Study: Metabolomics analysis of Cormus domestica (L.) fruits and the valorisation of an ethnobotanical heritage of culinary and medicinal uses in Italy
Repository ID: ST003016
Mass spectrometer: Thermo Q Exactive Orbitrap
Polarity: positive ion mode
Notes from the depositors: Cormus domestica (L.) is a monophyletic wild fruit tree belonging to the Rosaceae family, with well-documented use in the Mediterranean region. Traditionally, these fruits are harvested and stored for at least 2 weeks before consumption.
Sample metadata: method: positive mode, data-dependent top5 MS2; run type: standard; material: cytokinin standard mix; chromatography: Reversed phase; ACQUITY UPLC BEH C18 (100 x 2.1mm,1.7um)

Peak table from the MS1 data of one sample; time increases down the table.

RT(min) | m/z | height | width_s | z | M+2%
12.38 | 639.4957 | 4.6e5 | 5 | - | -
12.38 | 160.0054 | 3.3e5 | 20 | - | -
12.39 | 193.1309 | 4.8e5 | 130 | - | -
12.39 | 584.8377 | 4.5e5 | 87 | - | -
12.39 | 135.9997 | 3.2e5 | 69 | - | -
12.39 | 307.9770 | 3.1e5 | 6 | - | -
12.39 | 288.9895 | 3.0e5 | 8 | - | -
12.39 | 196.0137 | 3.0e5 | 8 | - | -
12.39 | 378.8539 | 2.9e5 | 7 | - | -
12.39 | 250.9920 | 2.8e5 | 10 | - | -
12.39 | 167.0668 | 2.7e5 | 11 | - | -
12.41 | 155.0676 | 3.9e5 | 12 | - | -
12.41 | 501.3757 | 3.8e5 | 15 | - | -
12.41 | 271.1513 | 3.6e5 | 5 | - | -
12.41 | 174.1850 | 3.6e5 | 33 | - | -
12.41 | 184.9768 | 3.1e5 | 8 | - | -
12.41 | 123.0915 | 2.8e5 | 10 | - | -
12.42 | 261.1307 | 1.3e6 | 137 | - | -
12.42 | 243.2873 | 4.0e5 | 24 | - | -
12.42 | 575.4120 | 4.0e5 | 72 | - | -
12.42 | 517.3704 | 3.7e5 | 41 | - | -
12.42 | 114.0398 | 2.6e5 | 16 | - | -
12.42 | 330.8981 | 2.6e5 | 9 | - | -
12.43 | 183.0626 | 7.8e5 | 126 | - | -
12.43 | 128.1432 | 6.5e5 | 143 | - | -
12.43 | 171.0625 | 5.8e5 | 109 | - | -
12.43 | 334.9145 | 3.8e5 | 35 | - | -
12.43 | 444.8429 | 3.1e5 | 11 | - | -
12.43 | 172.1022 | 2.7e5 | 9 | - | -
12.45 | 136.0732 | 6.8e5 | 126 | - | -
12.45 | 142.0837 | 4.3e5 | 108 | - | -
12.45 | 231.0837 | 3.5e5 | 27 | - | -
12.45 | 199.0575 | 3.1e5 | 16 | - | -
12.45 | 161.9694 | 2.6e5 | 8 | - | -
12.45 | 297.2402 | 2.5e5 | 5 | - | -
12.45 | 164.9289 | 2.5e5 | 5 | - | -
12.46 | 158.0963 | 4.3e5 | 68 | - | -
12.46 | 257.1357 | 3.2e5 | 20 | - | -
12.46 | 283.0451 | 2.6e5 | 5 | - | -
12.47 | 75.0997 | 1.3e6 | 131 | - | -
12.47 | 86.0963 | 1.0e6 | 123 | - | -
12.47 | 167.0674 | 3.3e5 | 9 | - | -
12.47 | 431.9169 | 3.0e5 | 9 | - | -
12.48 | 125.1072 | 3.8e5 | 19 | - | -
12.50 | 152.9691 | 3.0e5 | 18 | - | -
12.51 | 103.1309 | 1.4e6 | 152 | - | -
12.51 | 301.0751 | 8.2e5 | 119 | - | -
12.51 | 169.0467 | 5.8e5 | 95 | - | -
12.51 | 133.0392 | 5.5e5 | 17 | - | -
12.51 | 174.9829 | 3.7e5 | 4 | - | -
12.51 | 160.9897 | 3.0e5 | 5 | - | -
12.51 | 135.9925 | 2.9e5 | 12 | - | -
12.52 | 770.8505 | 6.4e5 | 87 | - | -
12.52 | 235.9098 | 4.7e5 | 110 | - | -
12.52 | 159.9671 | 3.9e5 | 26 | - | -
12.52 | 900.8072 | 3.6e5 | 16 | - | -
12.52 | 523.6002 | 3.6e5 | 11 | - | -
12.52 | 393.2092 | 2.9e5 | 12 | - | -
12.54 | 199.0937 | 7.1e5 | 126 | - | -
12.54 | 205.0564 | 5.3e5 | 113 | - | -
12.54 | 349.1832 | 5.2e5 | 112 | - | -
12.54 | 175.0576 | 3.9e5 | 9 | - | -
12.55 | 164.0011 | 3.3e5 | 6 | - | -
12.55 | 690.8292 | 3.1e5 | 7 | - | -
12.55 | 203.0425 | 3.0e5 | 6 | - | -
12.56 | 123.0501 | 3.0e5 | 5 | - | -
12.58 | 702.8631 | 7.9e5 | 106 | - | -
12.58 | 696.8462 | 7.1e5 | 98 | - | -
12.59 | 116.9815 | 7.4e5 | 22 | - | -
12.59 | 832.8208 | 5.4e5 | 79 | - | -
12.59 | 333.0485 | 3.9e5 | 9 | - | -
12.59 | 179.1039 | 3.2e5 | 5 | - | -
12.59 | 586.8348 | 3.1e5 | 5 | - | -
12.59 | 123.0915 | 2.8e5 | 5 | - | -
12.59 | 203.0599 | 2.8e5 | 9 | - | -
12.59 | 94.0650 | 2.6e5 | 5 | - | -
12.60 | 242.2840 | 1.6e6 | 141 | - | -
12.60 | 560.8713 | 1.3e6 | 101 | - | -
12.60 | 197.1145 | 6.2e5 | 129 | - | -
12.60 | 91.9798 | 5.0e5 | 107 | - | -
12.60 | 253.1044 | 4.8e5 | 119 | - | -
12.60 | 298.1994 | 3.6e5 | 17 | - | -
12.60 | 98.9612 | 2.8e5 | 9 | - | -
12.63 | 560.5031 | 1.5e6 | 3 | - | -
12.63 | 448.8629 | 1.5e6 | 97 | - | -
12.63 | 174.0609 | 9.7e5 | 74 | - | -
12.63 | 133.0397 | 5.9e5 | 16 | - | -
12.63 | 83.0102 | 3.3e5 | 15 | - | -
12.63 | 578.8210 | 3.0e5 | 9 | - | -
12.64 | 380.8755 | 1.4e6 | 91 | - | -
12.64 | 162.9915 | 1.1e6 | 52 | - | -
12.64 | 107.0490 | 1.0e6 | 3 | - | -
12.64 | 590.5501 | 8.9e5 | 3 | - | -
12.64 | 127.1228 | 7.4e5 | 89 | - | -
12.64 | 242.9253 | 7.1e5 | 90 | - | -
12.64 | 249.1571 | 6.7e5 | 65 | - | -
12.64 | 116.9903 | 6.4e5 | 11 | - | -
12.64 | 87.0831 | 4.5e5 | 5 | - | -
12.64 | 269.1722 | 4.2e5 | 56 | - | -
12.64 | 606.4724 | 3.8e5 | 30 | - | -
12.64 | 221.9377 | 3.8e5 | 94 | - | -
12.64 | 313.9564 | 3.6e5 | 12 | - | -
12.64 | 278.8928 | 3.0e5 | 19 | - | -
12.65 | 253.1408 | 1.6e6 | 129 | - | -
12.65 | 297.1961 | 1.3e6 | 139 | - | -
12.65 | 641.5107 | 9.0e5 | 5 | - | -
12.65 | 215.1251 | 8.2e5 | 147 | - | -
12.65 | 217.0681 | 7.9e5 | 129 | - | -
12.65 | 267.0325 | 7.0e5 | 144 | - | -
12.65 | 191.0314 | 5.8e5 | 115 | - | -
12.65 | 198.1275 | 4.5e5 | 144 | - | -
12.65 | 74.0973 | 4.3e5 | 64 | - | -
12.65 | 167.0672 | 3.6e5 | 13 | - | -
12.65 | 159.9670 | 3.4e5 | 5 | - | -
12.65 | 297.2401 | 3.4e5 | 20 | - | -
12.65 | 365.1057 | 2.7e5 | 6 | - | -
12.67 | 204.9568 | 1.6e6 | 117 | - | -
12.67 | 201.0367 | 9.0e5 | 129 | - | -
12.67 | 161.0563 | 5.3e5 | 81 | - | -
12.67 | 289.9252 | 4.7e5 | 93 | - | -
12.67 | 228.9556 | 4.2e5 | 83 | - | -
12.67 | 237.0737 | 3.5e5 | 34 | - | -
12.67 | 271.1513 | 3.3e5 | 21 | - | -
12.67 | 196.0137 | 3.0e5 | 8 | - | -
12.67 | 501.3757 | 2.8e5 | 5 | - | -
12.67 | 262.9924 | 2.7e5 | 6 | - | -
12.68 | 295.1515 | 4.8e5 | 103 | - | -
12.68 | 160.9897 | 3.5e5 | 6 | - | -
12.69 | 155.1039 | 5.9e5 | 87 | - | -
12.69 | 838.8377 | 4.7e5 | 91 | - | -
12.69 | 211.1300 | 4.6e5 | 60 | - | -
12.71 | 169.0831 | 7.5e5 | 99 | - | -
12.71 | 187.0938 | 4.1e5 | 131 | - | -
12.71 | 494.5656 | 3.7e5 | 25 | - | -
12.72 | 628.8586 | 1.1e6 | 94 | - | -
12.72 | 141.1384 | 1.0e6 | 71 | - | -
12.72 | 384.8711 | 5.6e5 | 92 | - | -
12.72 | 281.1359 | 3.8e5 | 104 | - | -
12.72 | 282.0477 | 3.3e5 | 6 | - | -
12.72 | 128.0694 | 3.2e5 | 12 | - | -
12.73 | 237.1095 | 1.2e6 | 129 | - | -
12.73 | 197.0782 | 1.1e6 | 129 | - | -
12.73 | 450.8596 | 8.4e5 | 93 | - | -
12.73 | 516.8503 | 6.9e5 | 60 | - | -
12.73 | 764.8334 | 5.4e5 | 95 | - | -
12.73 | 241.1044 | 4.3e5 | 100 | - | -
12.73 | 337.1982 | 3.2e5 | 14 | - | -
12.73 | 333.0485 | 3.0e5 | 7 | - | -
12.75 | 306.8944 | 3.1e5 | 17 | - | -
12.76 | 551.4429 | 7.8e5 | 3 | - | -
12.76 | 136.9694 | 4.8e5 | 80 | - | -
12.76 | 98.9612 | 4.4e5 | 7 | - | -
12.76 | 255.1490 | 3.8e5 | 37 | - | -
12.76 | 74.0680 | 3.1e5 | 5 | - | -
12.76 | 230.9660 | 3.0e5 | 14 | - | -
12.76 | 130.9642 | 2.8e5 | 7 | - | -
12.77 | 89.1153 | 8.5e5 | 123 | - | -
12.77 | 80.9477 | 7.5e5 | 60 | - | -
12.77 | 255.1200 | 5.4e5 | 122 | - | -
12.77 | 239.0887 | 4.9e5 | 159 | - | -
12.77 | 159.9671 | 2.7e5 | 5 | - | -
12.78 | 241.1407 | 1.3e6 | 129 | - | -
12.78 | 141.0884 | 1.1e6 | 102 | - | -
12.78 | 90.9787 | 5.8e5 | 10 | - | -
12.78 | 155.0676 | 4.4e5 | 25 | - | -
12.78 | 153.0520 | 4.4e5 | 58 | - | -
12.78 | 91.0388 | 3.8e5 | 23 | - | -
12.78 | 227.0886 | 3.4e5 | 20 | - | -
12.80 | 259.0938 | 5.1e5 | 125 | - | -
12.80 | 165.9877 | 3.0e5 | 8 | - | -
12.81 | 216.9224 | 9.8e5 | 117 | - | -
12.81 | 387.0566 | 8.7e5 | 122 | - | -
12.81 | 236.9067 | 6.4e5 | 32 | - | -
12.81 | 146.0810 | 3.7e5 | 32 | - | -
12.81 | 440.8685 | 3.2e5 | 11 | - | -
12.81 | 152.0083 | 2.9e5 | 6 | - | -
12.82 | 262.9159 | 4.0e5 | 9 | - | -
12.82 | 365.1058 | 3.0e5 | 11 | - | -
12.82 | 114.0399 | 2.8e5 | 6 | - | -
12.84 | 155.0316 | 5.3e5 | 16 | - | -
12.84 | 287.1324 | 4.0e5 | 8 | - | -
12.84 | 87.0776 | 3.2e5 | 13 | - | -
12.84 | 575.4121 | 3.1e5 | 6 | - | -
12.84 | 143.0677 | 3.1e5 | 22 | - | -
12.84 | 179.0673 | 2.9e5 | 5 | - | -
12.84 | 247.8986 | 2.7e5 | 8 | - | -
12.85 | 116.9899 | 6.3e5 | 9 | - | -
12.85 | 87.0831 | 4.5e5 | 15 | - | -
12.85 | 372.8817 | 3.4e5 | 7 | - | -
12.85 | 85.0759 | 3.2e5 | 13 | - | -
12.85 | 175.0576 | 2.9e5 | 6 | - | -
12.85 | 90.9737 | 2.7e5 | 9 | - | -
12.85 | 393.2091 | 2.6e5 | 9 | - | -
12.86 | 316.8839 | 1.6e6 | 102 | - | -
12.86 | 231.0473 | 6.2e5 | 137 | - | -
12.86 | 156.9540 | 5.6e5 | 40 | - | -
12.86 | 159.9669 | 3.8e5 | 5 | - | -
12.86 | 245.1284 | 3.4e5 | 7 | - | -
12.86 | 302.8596 | 3.4e5 | 12 | - | -
12.86 | 265.1408 | 3.1e5 | 6 | - | -
12.88 | 149.0066 | 1.1e6 | 110 | - | -
12.88 | 187.0575 | 8.6e5 | 127 | - | -
12.88 | 304.8943 | 7.8e5 | 42 | - | -
12.88 | 213.1093 | 6.1e5 | 130 | - | -
12.88 | 186.1179 | 5.0e5 | 113 | - | -
12.88 | 203.0425 | 2.9e5 | 10 | - | -
12.88 | 85.9628 | 2.7e5 | 6 | - | -
12.89 | 173.0418 | 1.0e6 | 154 | - | -
12.89 | 199.0575 | 3.7e5 | 22 | - | -
12.89 | 337.2710 | 3.7e5 | 16 | - | -
12.89 | 117.1466 | 3.5e5 | 71 | - | -
12.89 | 164.0011 | 3.1e5 | 5 | - | -
12.90 | 108.0806 | 9.2e5 | 131 | - | -
12.90 | 133.0023 | 6.5e5 | 129 | - | -
12.90 | 135.0026 | 5.3e5 | 132 | - | -
12.90 | 518.8472 | 3.9e5 | 38 | - | -
12.90 | 202.1799 | 3.8e5 | 57 | - | -
12.91 | 452.8585 | 6.0e5 | 86 | - | -
12.91 | 160.0454 | 5.5e5 | 46 | - | -
12.91 | 303.8972 | 5.5e5 | 97 | - | -
12.91 | 307.9771 | 3.7e5 | 9 | - | -
12.91 | 571.3871 | 3.7e5 | 13 | - | -
12.91 | 179.1037 | 3.2e5 | 13 | - | -
12.91 | 367.2451 | 2.7e5 | 6 | - | -
12.93 | 909.7867 | 4.6e5 | 19 | - | -
12.93 | 104.0704 | 3.7e5 | 4 | - | -
12.93 | 900.8072 | 2.8e5 | 14 | - | -
12.93 | 132.1017 | 2.6e5 | 5 | - | -
12.94 | 197.1282 | 4.4e5 | 20 | - | -
12.94 | 158.0867 | 3.7e5 | 52 | - | -
12.95 | 382.8723 | 8.5e5 | 83 | - | -
12.95 | 591.4954 | 6.0e5 | 3 | - | -
12.95 | 155.1539 | 4.4e5 | 38 | - | -
12.95 | 243.2873 | 3.6e5 | 19 | - | -
12.95 | 282.0475 | 3.6e5 | 5 | - | -
12.95 | 172.9707 | 3.2e5 | 8 | - | -
12.97 | 200.1336 | 1.3e6 | 68 | - | -
12.97 | 273.1670 | 5.5e5 | 112 | - | -
12.98 | 172.9877 | 9.9e5 | 346 | - | -
12.98 | 123.0501 | 4.1e5 | 24 | - | -
12.99 | 248.8965 | 1.3e6 | 95 | - | -
12.99 | 145.9542 | 1.1e6 | 37 | - | -
12.99 | 486.8667 | 1.0e6 | 33 | - | -
12.99 | 245.0782 | 6.2e5 | 125 | - | -
12.99 | 554.8543 | 5.6e5 | 50 | - | -
12.99 | 147.0501 | 5.5e5 | 62 | - | -
12.99 | 267.1564 | 5.3e5 | 115 | - | -
12.99 | 171.0737 | 4.9e5 | 119 | - | -
12.99 | 186.0452 | 4.2e5 | 124 | - | -
13.01 | 418.8794 | 1.3e6 | 22 | - | -
13.01 | 139.0728 | 1.0e6 | 47 | - | -
13.01 | 230.9660 | 7.3e5 | 8 | - | -
13.01 | 170.9574 | 6.1e5 | 87 | - | -
13.01 | 139.0633 | 5.4e5 | 59 | - | -
13.01 | 622.8414 | 5.4e5 | 11 | - | -
13.01 | 202.9458 | 4.1e5 | 104 | - | -
13.01 | 73.0133 | 4.1e5 | 56 | - | -
13.02 | 151.0813 | 1.4e6 | 70 | - | -
13.02 | 107.0371 | 9.1e5 | 53 | - | -
13.02 | 314.9309 | 7.3e5 | 11 | - | -
13.02 | 120.0559 | 6.1e5 | 28 | - | -
13.02 | 252.9605 | 5.4e5 | 29 | - | -
13.02 | 510.8336 | 5.1e5 | 33 | - | -
13.03 | 374.8586 | 1.4e6 | 11 | - | -
13.03 | 376.8553 | 8.8e5 | 15 | - | -
13.03 | 442.8459 | 8.0e5 | 34 | - | -
13.03 | 140.9614 | 7.6e5 | 19 | - | -
13.03 | 264.9542 | 6.4e5 | 6 | - | -
13.03 | 249.0453 | 6.3e5 | 19 | - | -
13.03 | 262.9924 | 5.1e5 | 11 | - | -
13.03 | 232.9279 | 4.9e5 | 3 | - | -
13.03 | 283.1514 | 3.8e5 | 119 | - | -
13.03 | 128.0701 | 3.4e5 | 17 | - | -
13.04 | 110.0085 | 1.0e6 | 62 | - | -
13.04 | 212.9352 | 6.8e5 | 11 | - | -
13.04 | 71.9881 | 4.9e5 | 13 | - | -
13.06 | 153.0429 | 1.5e6 | 20 | - | -
13.06 | 88.9523 | 1.3e6 | 15 | - | -
13.06 | 235.0850 | 1.3e6 | 15 | - | -
13.06 | 659.5002 | 1.2e6 | 8 | - | -
13.06 | 176.0235 | 9.3e5 | 24 | - | -
13.06 | 297.0492 | 8.5e5 | 15 | - | -
13.06 | 106.0403 | 7.6e5 | 32 | - | -
13.06 | 193.0555 | 6.1e5 | 70 | - | -
13.06 | 150.0084 | 6.1e5 | 15 | - | -
13.06 | 378.8541 | 5.8e5 | 10 | - | -
13.06 | 166.0642 | 5.8e5 | 71 | - | -
13.06 | 164.9288 | 5.7e5 | 16 | - | -
13.06 | 171.0332 | 5.3e5 | 26 | - | -
13.06 | 136.0041 | 5.0e5 | 17 | - | -
13.07 | 170.9777 | 1.5e6 | 12 | - | -
13.07 | 178.9104 | 1.4e6 | 13 | - | -
13.07 | 310.8670 | 1.3e6 | 11 | - | -
13.07 | 209.0331 | 1.0e6 | 14 | - | -
13.07 | 152.0078 | 8.4e5 | 6 | - | -
13.07 | 292.9162 | 7.0e5 | 9 | - | -
13.07 | 362.8640 | 7.0e5 | 8 | - | -
13.07 | 254.9325 | 6.8e5 | 12 | - | -
13.07 | 217.0743 | 6.8e5 | 14 | - | -
13.07 | 131.9952 | 6.7e5 | 11 | - | -
13.07 | 400.8677 | 6.4e5 | 9 | - | -
13.07 | 195.0987 | 6.3e5 | 152 | - | -
13.07 | 138.0665 | 6.0e5 | 37 | - | -
13.07 | 247.0121 | 5.8e5 | 13 | - | -
13.07 | 285.1671 | 5.4e5 | 119 | - | -
13.07 | 149.9718 | 5.4e5 | 10 | - | -
13.07 | 436.8290 | 5.0e5 | 4 | - | -
13.07 | 106.9994 | 4.2e5 | 5 | - | -
13.08 | 163.0274 | 1.5e6 | 19 | - | -
13.08 | 256.8945 | 1.2e6 | 10 | - | -
13.08 | 174.9672 | 9.7e5 | 5 | - | -
13.08 | 462.7922 | 8.9e5 | 10 | - | -
13.08 | 223.0487 | 7.8e5 | 15 | - | -
13.08 | 258.8915 | 7.7e5 | 9 | - | -
13.08 | 155.0008 | 7.7e5 | 16 | - | -
13.08 | 460.7956 | 7.6e5 | 9 | - | -
13.08 | 185.0311 | 6.2e5 | 16 | - | -
13.08 | 140.9460 | 6.0e5 | 12 | - | -
13.08 | 103.9779 | 6.0e5 | 14 | - | -
13.08 | 112.0069 | 5.8e5 | 13 | - | -
13.09 | 179.9779 | 1.5e6 | 15 | - | -
13.09 | 279.9105 | 1.2e6 | 10 | - | -
13.09 | 124.9722 | 1.1e6 | 16 | - | -
13.09 | 176.9789 | 1.1e6 | 13 | - | -
13.09 | 102.0912 | 9.7e5 | 109 | - | -
13.09 | 116.9718 | 9.3e5 | 13 | - | -
13.09 | 138.9892 | 8.8e5 | 17 | - | -
13.09 | 119.9821 | 8.4e5 | 24 | - | -
13.09 | 392.8099 | 7.9e5 | 8 | - | -
13.09 | 116.9479 | 7.7e5 | 15 | - | -
13.09 | 464.7904 | 6.6e5 | 6 | - | -
13.09 | 148.9738 | 6.4e5 | 17 | - | -
13.09 | 317.9118 | 6.1e5 | 11 | - | -
13.09 | 256.9296 | 5.1e5 | 9 | - | -
13.09 | 185.0782 | 5.1e5 | 122 | - | -
13.09 | 189.0432 | 4.8e5 | 7 | - | -
13.09 | 113.1072 | 4.6e5 | 102 | - | -
13.11 | 203.0585 | 1.5e6 | 13 | - | -
13.11 | 170.9441 | 1.4e6 | 13 | - | -
13.11 | 182.9818 | 1.4e6 | 12 | - | -
13.11 | 172.9429 | 1.3e6 | 12 | - | -
13.11 | 186.9942 | 1.1e6 | 13 | - | -
13.11 | 428.8293 | 1.1e6 | 7 | - | -
13.11 | 109.9586 | 1.0e6 | 12 | - | -
13.11 | 585.3549 | 1.0e6 | 11 | - | -
13.11 | 195.0175 | 1.0e6 | 14 | - | -
13.11 | 290.9178 | 1.0e6 | 9 | - | -
13.11 | 424.8344 | 9.6e5 | 9 | - | -
13.11 | 180.9091 | 9.2e5 | 14 | - | -
13.11 | 112.9215 | 8.3e5 | 12 | - | -
13.11 | 281.9074 | 7.7e5 | 11 | - | -
13.11 | 324.2166 | 7.3e5 | 16 | - | -
13.11 | 249.1846 | 6.9e5 | 14 | - | -
13.11 | 106.9636 | 6.8e5 | 11 | - | -
13.11 | 164.0012 | 6.2e5 | 14 | - | -
13.11 | 322.9514 | 5.8e5 | 11 | - | -
13.11 | 416.3731 | 5.7e5 | 30 | - | -
13.11 | 173.9613 | 5.2e5 | 6 | - | -
13.11 | 283.9064 | 4.8e5 | 12 | - | -
13.11 | 164.9903 | 4.6e5 | 5 | - | -
13.11 | 186.0071 | 4.5e5 | 8 | - | -
13.11 | 181.0000 | 4.4e5 | 5 | - | -
13.11 | 97.9515 | 4.2e5 | 5 | - | -
13.11 | 142.9434 | 4.2e5 | 9 | - | -
13.12 | 208.9396 | 1.4e6 | 17 | - | -
13.12 | 208.0112 | 1.4e6 | 15 | - | -
13.12 | 167.9630 | 1.3e6 | 11 | - | -
13.12 | 300.8691 | 1.3e6 | 11 | - | -
13.12 | 110.9228 | 1.2e6 | 11 | - | -
13.12 | 131.0014 | 1.2e6 | 17 | - | -
13.12 | 337.8999 | 1.2e6 | 11 | 3 | -
13.12 | 426.8312 | 1.1e6 | 10 | - | -
13.12 | 124.9757 | 8.7e5 | 17 | - | -
13.12 | 210.9365 | 8.5e5 | 21 | - | -
13.12 | 318.8557 | 7.6e5 | 3 | - | -
13.12 | 169.9602 | 7.4e5 | 11 | - | -
13.12 | 338.8975 | 7.4e5 | 19 | - | -
13.12 | 98.9612 | 7.3e5 | 15 | - | -
13.12 | 364.8609 | 7.2e5 | 8 | - | -
13.12 | 85.9628 | 7.2e5 | 15 | - | -
13.12 | 188.9909 | 6.8e5 | 11 | - | -
13.12 | 390.8130 | 6.7e5 | 6 | - | -
13.12 | 366.8590 | 6.5e5 | 6 | - | -
13.12 | 139.9878 | 6.4e5 | 11 | - | -
13.12 | 157.0468 | 5.8e5 | 7 | - | -
13.12 | 316.8587 | 5.7e5 | 8 | - | -
13.12 | 161.9856 | 5.7e5 | 12 | - | -
13.12 | 230.8896 | 4.9e5 | 11 | - | -
13.12 | 113.9766 | 4.8e5 | 9 | - | -
13.12 | 194.9797 | 4.7e5 | 8 | - | -
13.13 | 409.2710 | 1.6e6 | 13 | - | -
13.13 | 110.9782 | 1.3e6 | 11 | - | -
13.13 | 288.8791 | 1.3e6 | 10 | - | -
13.13 | 201.0061 | 1.2e6 | 13 | - | -
13.13 | 174.9677 | 1.1e6 | 8 | - | -
13.13 | 159.9900 | 1.1e6 | 16 | - | -
13.13 | 286.9589 | 1.1e6 | 13 | - | -
13.13 | 335.9035 | 1.1e6 | 9 | - | -
13.13 | 112.9750 | 1.0e6 | 11 | - | -
13.13 | 339.8983 | 1.0e6 | 10 | - | -
